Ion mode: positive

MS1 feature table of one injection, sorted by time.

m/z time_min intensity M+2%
308.514 1.47 1.2e2 -
308.591 1.47 7.0e1 -
1081.064 1.47 5.6e1 -
615.166 1.48 6.8e1 -
1006.187 1.48 3.7e1 -
291.064 1.48 3.5e1 -
1371.179 1.48 3.3e1 -
1027.104 1.48 3.3e1 -
340.076 1.49 1.0e2 -
1080.072 1.50 9.8e1 -
251.066 1.50 8.2e1 -
1082.065 1.50 4.1e1 -
304.043 1.51 8.0e1 -
483.109 1.52 5.5e1 -
810.934 1.52 3.4e1 -
333.999 1.55 1.6e2 -
1023.133 1.55 1.1e2 26
664.103 1.55 1.1e2 -
320.038 1.56 5.4e1 -
665.091 1.56 3.7e1 -
415.959 1.56 4.6e1 -
810.963 1.56 3.8e1 -
790.009 1.57 3.5e1 -
362.964 1.57 3.3e1 -
576.007 1.58 1.2e2 -
695.028 1.58 6.0e1 -
320.033 1.58 5.5e1 -
692.027 1.59 7.0e1 -
664.084 1.59 5.8e1 -
661.089 1.59 5.0e1 -
302.059 1.59 4.6e1 -
678.071 1.60 5.0e1 -
450.021 1.60 4.4e1 -
397.986 1.61 9.8e1 -
694.032 1.61 6.1e1 -
412.952 1.61 4.3e1 -
145.049 1.61 4.1e1 -
695.040 1.62 5.9e1 -
679.068 1.62 5.0e1 -
1051.059 1.62 4.8e1 -
972.185 1.62 5.7e1 34
262.070 1.62 3.3e1 -
693.030 1.63 1.6e2 -
719.070 1.63 1.4e2 -
998.152 1.63 7.9e1 -
1102.053 1.63 6.0e1 49
918.185 1.63 5.2e1 -
646.988 1.63 4.7e1 -
999.140 1.63 3.7e1 41
677.065 1.64 1.7e2 -
120.027 1.64 1.1e2 -
1022.102 1.64 6.0e1 -
1102.065 1.64 5.8e1 51
567.039 1.64 5.5e1 -
889.006 1.64 4.5e1 48
1078.095 1.64 4.5e1 -
625.989 1.64 4.0e1 -
287.965 1.65 1.4e2 -
663.070 1.65 1.2e2 -
1056.053 1.65 4.5e1 -
334.999 1.65 3.7e1 -
119.034 1.66 1.3e2 -
454.979 1.68 3.7e1 -
413.955 1.69 7.5e1 57
336.001 1.69 4.1e1 -
304.039 1.70 8.5e1 -
315.988 1.70 3.3e1 -
211.961 1.73 9.5e1 -
228.964 1.73 8.0e1 -
326.962 1.73 7.2e1 -
256.122 1.73 3.7e1 -
228.007 1.74 3.6e1 -
502.105 1.75 4.1e1 -
141.957 1.76 1.1e2 -
186.958 1.79 3.8e1 -
270.094 1.81 8.0e1 -
124.038 1.81 5.6e1 -
173.137 1.84 9.9e1 -
424.070 1.85 5.2e1 -
470.102 1.86 7.9e1 -
309.024 1.86 5.9e1 -
482.100 1.88 1.0e2 -
972.184 1.88 6.0e1 -
319.059 1.88 4.7e1 -
346.047 1.88 3.4e1 -
130.048 1.89 1.3e2 -
538.119 1.89 1.2e2 -
298.562 1.89 9.7e1 -
666.063 1.89 8.0e1 -
275.559 1.89 7.3e1 -
667.063 1.89 6.3e1 -
165.052 1.89 1.1e2 -
409.078 1.89 5.7e1 -
308.573 1.89 3.9e1 -
243.047 1.89 3.6e1 -
320.086 1.90 3.9e1 -
328.121 1.92 5.2e1 -
241.151 1.95 5.1e1 -
306.142 1.98 6.9e1 -
176.034 2.00 7.3e1 -
138.089 2.02 5.1e1 -
305.082 2.03 3.3e1 -
116.068 2.05 8.3e1 -
180.066 2.05 4.4e1 -
164.074 2.05 9.6e1 -
286.087 2.05 4.8e1 -
140.034 2.09 5.4e1 -
102.125 2.09 3.8e1 -
307.074 2.11 5.2e1 -
342.136 2.19 7.1e1 -
124.038 2.19 5.8e1 -
130.965 2.21 7.1e1 -
361.133 2.22 3.7e1 -
132.046 2.26 1.4e2 -
318.048 2.26 6.8e1 -
347.006 2.27 8.5e1 -
427.969 2.27 7.3e1 -
146.058 2.37 9.2e1 -
403.111 2.38 9.8e1 -
209.042 2.41 1.4e2 -
180.062 2.41 7.2e1 -
568.162 2.42 9.3e1 -
508.139 2.43 1.3e2 -
365.086 2.43 7.8e1 -
303.984 2.43 7.7e1 -
381.052 2.43 6.6e1 -
192.065 2.44 1.0e2 -
397.017 2.44 7.7e1 -
396.010 2.44 6.7e1 -
117.036 2.44 6.3e1 -
360.124 2.44 5.3e1 -
197.044 2.44 3.9e1 -
164.070 2.44 1.3e2 -
302.119 2.44 3.4e1 -
130.006 2.46 4.2e1 -
186.956 2.49 6.1e1 -
508.135 2.51 7.7e1 -
327.041 2.52 6.4e1 -
127.037 2.53 1.2e2 -
109.028 2.53 3.8e1 -
311.073 2.54 9.2e1 -
432.000 2.55 1.1e2 -
118.030 2.55 1.0e2 -
148.024 2.55 7.1e1 -
312.075 2.55 3.7e1 -
461.958 2.55 1.2e2 -
328.083 2.55 9.1e1 -
463.955 2.55 5.4e1 -
241.054 2.56 4.9e1 -
167.089 2.57 1.4e2 -
121.084 2.57 8.8e1 -
131.046 2.57 5.8e1 -
149.059 2.57 3.4e1 -
344.079 2.60 3.8e1 -
186.957 2.63 5.3e1 -
158.079 2.64 1.2e2 -
369.990 2.65 5.1e1 -
384.109 2.66 1.4e2 -
195.118 2.66 3.5e1 -
206.044 2.76 4.9e1 -
158.001 2.79 1.1e2 -
128.950 2.80 7.0e1 -
439.207 2.82 7.3e1 -
299.053 2.82 4.2e1 -
283.075 2.82 5.4e1 -
238.090 2.83 1.1e2 -
400.134 2.83 1.0e2 -
188.108 2.83 9.2e1 -
102.013 2.86 4.8e1 -
355.106 2.87 1.1e2 -
192.138 2.90 1.6e2 -
130.965 2.93 8.2e1 -
746.233 2.95 3.4e1 -
405.056 2.98 6.8e1 -
310.158 3.01 4.5e1 -
239.147 3.03 6.2e1 -
369.115 3.04 5.2e1 -
298.094 3.07 7.0e1 -
141.957 3.08 9.5e1 -
113.963 3.09 1.3e2 -
102.013 3.11 3.9e1 -
186.955 3.12 5.5e1 -
334.033 3.15 1.2e2 -
379.062 3.15 6.5e1 -
347.123 3.15 6.2e1 -
117.090 3.15 6.2e1 -
349.106 3.15 5.9e1 -
250.143 3.16 1.2e2 -
155.032 3.20 1.2e2 -
382.017 3.20 8.4e1 -
627.057 3.20 7.6e1 -
370.066 3.20 4.2e1 -
249.978 3.20 3.4e1 -
193.049 3.22 5.9e1 -
173.025 3.23 4.7e1 -
146.059 3.25 3.8e1 -
130.966 3.26 7.3e1 -
307.166 3.29 5.4e1 -
732.261 3.30 3.3e1 -
128.950 3.31 5.8e1 -
